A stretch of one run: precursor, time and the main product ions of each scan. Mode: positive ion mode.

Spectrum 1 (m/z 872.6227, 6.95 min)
872.623;100,
812.597;19,
700.476;19,
270.150;13,
288.160;10,
588.350;6,
362.160;5,
244.171;5,
290.176;5,
316.154;5,
274.144;5,
272.165;4,
226.953;4,
242.154;4,
760.506;4,
207.136;3,
298.142;3,
380.732;3

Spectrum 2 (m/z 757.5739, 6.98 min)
757.573;100,
431.253;23,
515.382;20,
645.446;16,
432.236;12,
319.127;6,
358.236;5,
376.247;3,
246.112;2,
516.368;2,
301.116;2,
403.260;2,
533.321;1,
388.249;1,
544.365;1,
100.033;1

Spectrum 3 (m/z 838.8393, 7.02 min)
226.952;100,
158.964;44,
90.977;24,
362.926;21,
430.915;12,
294.938;3,
205.790;2

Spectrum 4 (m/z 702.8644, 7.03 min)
226.952;100,
158.964;52,
90.977;34,
362.927;11,
600.730;2

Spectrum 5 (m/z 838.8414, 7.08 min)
226.952;100,
158.964;48,
362.927;27,
90.977;26,
430.914;22,
294.940;4,
775.516;2,
449.057;2,
679.403;2,
499.825;2

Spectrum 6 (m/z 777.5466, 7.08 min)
777.550;100,
249.076;39,
221.081;37,
267.086;25,
193.086;6,
285.097;4,
177.091;4,
123.928;3,
665.420;3,
129.049;3,
278.959;3,
738.307;3,
602.183;3

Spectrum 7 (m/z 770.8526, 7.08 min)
226.952;100,
158.964;40,
362.927;26,
90.977;26,
430.916;11,
525.877;2,
294.939;2,
703.183;2

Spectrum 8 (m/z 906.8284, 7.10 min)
226.952;100,
158.964;50,
90.977;28,
430.917;22,
362.926;20,
226.974;5,
505.448;3,
761.680;3,
487.174;3,
270.126;3,
475.529;3,
498.901;3,
307.245;3,
307.159;3,
99.027;2

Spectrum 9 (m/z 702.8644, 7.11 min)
226.952;100,
158.964;48,
90.977;32,
362.928;19,
294.939;7,
430.914;3

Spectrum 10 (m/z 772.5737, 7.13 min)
772.570;100,
391.283;93,
519.366;16,
335.219;13,
226.951;5,
279.156;4,
158.964;4,
211.094;3,
91.931;3,
207.136;3,
379.796;3,
401.442;3,
218.790;3,
412.015;3,
88.081;2

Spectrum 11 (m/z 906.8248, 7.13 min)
226.952;100,
158.965;43,
90.977;23,
362.926;21,
430.916;14,
877.322;3,
446.246;2,
864.495;2

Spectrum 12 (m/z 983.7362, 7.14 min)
335.220;100,
671.487;92,
915.604;43,
685.467;31,
379.807;23,
791.665;22,
854.408;22

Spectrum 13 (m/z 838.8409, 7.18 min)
226.952;100,
158.964;41,
90.977;26,
362.928;26,
430.915;20,
226.930;3,
294.940;2

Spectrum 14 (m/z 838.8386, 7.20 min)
226.952;100,
158.965;45,
90.977;26,
362.928;21,
430.915;13,
294.939;3

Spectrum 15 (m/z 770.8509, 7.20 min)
226.952;100,
158.964;56,
90.977;37,
362.927;26,
430.916;14,
294.939;5

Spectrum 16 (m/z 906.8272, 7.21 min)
226.952;100,
158.964;52,
90.977;29,
362.926;25,
430.915;15,
181.945;2,
285.701;2,
137.019;2,
91.930;2,
86.898;2

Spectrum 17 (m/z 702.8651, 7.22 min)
226.952;100,
158.964;51,
90.977;31,
362.926;19,
294.938;4,
430.917;3

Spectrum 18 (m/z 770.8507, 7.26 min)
226.952;100,
158.964;46,
90.977;33,
362.927;26,
430.916;13,
294.938;2

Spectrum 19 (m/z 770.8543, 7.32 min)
226.952;100,
158.964;48,
90.977;25,
362.927;21,
430.913;11,
294.939;3

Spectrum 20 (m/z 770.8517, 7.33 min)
226.952;100,
158.965;53,
90.977;36,
362.926;23,
430.916;10,
294.938;5

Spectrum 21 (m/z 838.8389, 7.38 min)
226.952;100,
158.965;48,
90.977;26,
362.928;21,
430.914;16

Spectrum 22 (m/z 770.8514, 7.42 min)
226.952;100,
158.965;45,
90.977;32,
362.927;19,
430.913;7,
294.938;4

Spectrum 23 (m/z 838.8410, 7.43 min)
226.952;100,
158.965;41,
90.977;33,
362.927;26,
430.914;22,
294.938;3

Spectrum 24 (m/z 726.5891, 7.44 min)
253.071;100,
181.050;57,
209.081;28,
163.076;28,
309.133;21,
207.066;20,
235.060;20,
327.142;9,
181.086;6,
351.812;5,
271.080;5,
493.421;5,
208.995;5,
156.840;4,
154.073;4

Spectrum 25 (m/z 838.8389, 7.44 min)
226.952;100,
158.964;50,
90.977;25,
362.927;23,
430.915;22,
294.939;6

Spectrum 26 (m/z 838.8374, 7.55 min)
226.952;100,
158.965;38,
362.927;34,
90.977;25,
430.915;25,
294.940;8

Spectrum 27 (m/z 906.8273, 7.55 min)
226.952;100,
158.964;60,
90.977;32,
430.914;21,
362.927;20,
294.940;3,
273.725;2,
91.058;2

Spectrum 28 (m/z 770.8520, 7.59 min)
226.952;100,
158.964;52,
90.977;35,
362.927;25,
430.915;10,
294.939;3

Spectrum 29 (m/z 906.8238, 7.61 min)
226.952;100,
158.964;45,
90.977;28,
362.927;22,
430.916;20,
294.940;4,
226.930;3,
845.876;2,
723.830;2

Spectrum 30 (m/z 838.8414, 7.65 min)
226.952;100,
158.964;48,
90.977;30,
362.927;26,
430.915;21,
294.938;5,
498.899;2

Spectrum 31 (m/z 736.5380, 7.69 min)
167.980;100,
401.208;50,
124.938;35,
185.990;29,
466.230;29,
429.238;25,
520.434;24,
423.189;19,
315.228;15,
693.442;14,
287.195;8,
176.993;7,
91.926;6,
451.220;6,
494.266;5,
142.949;5,
226.022;5,
521.446;4

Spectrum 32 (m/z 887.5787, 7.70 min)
887.573;100,
645.348;35,
751.508;34,
786.883;6,
283.022;5,
514.089;4,
85.029;4,
84.090;4

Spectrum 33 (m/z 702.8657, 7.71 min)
226.952;100,
158.964;47,
90.977;34,
362.927;19,
430.914;5,
294.939;5

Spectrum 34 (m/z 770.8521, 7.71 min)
226.952;100,
158.964;46,
90.977;32,
362.927;22,
430.915;11,
294.938;4

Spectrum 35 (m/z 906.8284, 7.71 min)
226.952;100,
158.964;48,
90.977;30,
362.927;28,
430.914;22,
294.939;4,
498.903;3

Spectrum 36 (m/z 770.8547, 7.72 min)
226.952;100,
158.964;41,
362.929;30,
90.977;24,
430.913;7,
458.492;3,
436.338;3,
109.911;3,
255.008;3,
293.017;3

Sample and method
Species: Bacillus subtilis
Instrument: Q Exactive
Genotype: surfactin (srf) cluster knockout
Title: IIN - Bacillus subtilis delta-SRF
Tags: Metabolomics, Surfactine, Bacillus subtilis, Ion Identity Networking
